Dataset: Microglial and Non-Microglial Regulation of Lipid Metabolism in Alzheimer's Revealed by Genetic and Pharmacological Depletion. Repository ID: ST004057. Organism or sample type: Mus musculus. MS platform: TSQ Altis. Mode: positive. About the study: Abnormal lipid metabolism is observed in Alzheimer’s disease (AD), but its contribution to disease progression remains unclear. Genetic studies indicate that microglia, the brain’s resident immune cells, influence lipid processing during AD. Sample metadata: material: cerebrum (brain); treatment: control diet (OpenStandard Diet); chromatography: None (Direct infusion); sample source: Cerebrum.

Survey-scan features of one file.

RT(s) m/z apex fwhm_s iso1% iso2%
2 274.1 7.6e5 4 - -
2 444.2 2.9e5 4 - -
2 442.3 2.8e5 4 - -
3 166.0 2.2e5 4 - -
4 253.1 6.0e5 5 20 -
5 269.1 4.8e5 4 - -
5 473.2 3.3e5 5 - -
5 576.0 9.8e4 9 - -
5 403.4 7.2e4 5 - -
6 428.2 2.0e5 4 - -
7 539.3 2.8e5 4 - -
7 388.2 2.7e5 4 - -
7 316.1 2.0e5 4 - -
7 444.2 1.2e5 4 - -
8 585.4 8.9e4 7 - -
9 367.2 7.6e5 4 - -
9 395.1 3.1e5 6 - -
9 442.2 1.5e5 5 - -
10 297.1 4.1e5 5 - -
10 383.2 2.6e5 9 - -
10 352.1 1.4e5 13 - -
11 417.1 4.8e5 4 39 -
11 294.1 2.4e5 4 - -
11 580.2 2.4e5 4 - -
11 300.1 2.2e5 4 - -
11 464.1 1.9e5 6 - -
11 533.2 1.5e5 5 - -
11 535.0 1.1e5 9 - -
11 420.2 1.0e5 5 - -
11 541.8 7.7e4 12 - -
12 329.1 9.7e5 4 16 -
12 328.2 6.7e5 4 - -
12 411.1 3.1e5 6 - -
12 502.2 2.3e5 5 - -
12 438.2 1.8e5 7 - -
12 188.0 1.7e5 8 - -
12 494.2 1.5e5 9 - -
12 466.4 1.4e5 5 - -
12 452.2 1.2e5 6 - -
12 568.9 1.1e5 13 - -
12 514.2 9.1e4 10 - -
12 593.7 5.4e4 7 - -
12 584.9 4.9e4 5 - -
13 184.0 6.2e5 6 - -
13 228.1 3.7e5 4 - -
13 427.2 3.6e5 4 - -
13 426.2 3.4e5 4 - -
13 234.1 1.8e5 6 - -
13 490.2 1.6e5 4 - -
13 484.2 1.3e5 7 - -
13 519.9 7.5e4 8 - -
13 599.6 4.3e4 7 - -
14 309.1 9.2e5 5 - -
14 225.0 6.6e5 5 - -
14 224.0 2.0e5 5 - -
14 451.1 4.2e5 4 - -
14 552.2 3.5e5 4 - -
14 434.2 1.5e5 4 - -
14 431.2 1.4e5 15 - -
14 433.7 6.8e4 9 - -
14 587.9 5.2e4 8 - -
14 444.1 4.5e4 11 - -
15 323.1 9.7e5 4 - -
15 353.1 7.1e5 4 - -
15 320.1 3.8e5 7 - -
15 419.2 2.1e5 7 - -
15 578.8 1.1e5 5 - -
16 215.1 4.4e5 4 - -
16 414.2 3.1e5 5 - -
16 216.1 2.3e5 4 - -
16 330.1 2.1e5 4 - -
16 412.2 1.8e5 8 - -
16 422.3 1.6e5 8 - -
16 260.1 9.2e4 11 - -
16 479.8 5.9e4 8 - -
17 206.0 4.8e5 4 - -
17 415.2 2.8e5 18 - -
17 416.2 2.6e5 4 - -
17 470.8 6.5e4 4 - -
18 275.1 7.7e5 4 - -
18 461.2 2.4e5 4 - -
18 530.2 2.0e5 5 - -
18 446.3 1.5e5 4 - -
18 462.2 1.3e5 5 - -
19 295.1 8.9e5 4 - -
20 162.1 2.4e5 4 - -
20 432.2 1.4e5 6 - -
21 297.1 1.0e6 4 - -
21 299.1 9.1e5 4 - -
21 354.1 2.2e5 4 - -
21 498.3 1.1e5 5 - -
21 581.9 6.6e4 8 - -
21 429.8 4.8e4 5 - -
22 286.1 6.1e5 4 - -
22 532.3 2.7e5 7 - -
22 380.2 2.7e5 4 - -
22 364.4 2.4e5 5 - -
22 190.0 1.6e5 14 - -
22 450.2 1.5e5 4 - -
22 500.0 5.0e4 5 - -
22 569.7 4.5e4 6 - -
22 513.6 4.4e4 10 - -
22 594.7 4.1e4 9 - -
23 588.4 2.4e5 5 - -
23 543.1 2.0e5 5 - -
23 199.0 2.0e6 4 - -
23 296.1 1.4e5 9 - -
24 407.2 4.6e5 4 - -
24 476.2 4.6e5 5 - -
24 477.2 3.3e5 4 - -
24 538.2 3.2e5 4 - -
24 475.4 1.5e5 5 - -
24 462.6 2.2e4 5 - -
25 353.1 6.5e5 8 - -
25 454.7 5.5e4 5 - -
26 453.2 3.1e5 5 33 -
26 436.5 4.7e4 6 - -
29 509.2 2.3e5 4 - -
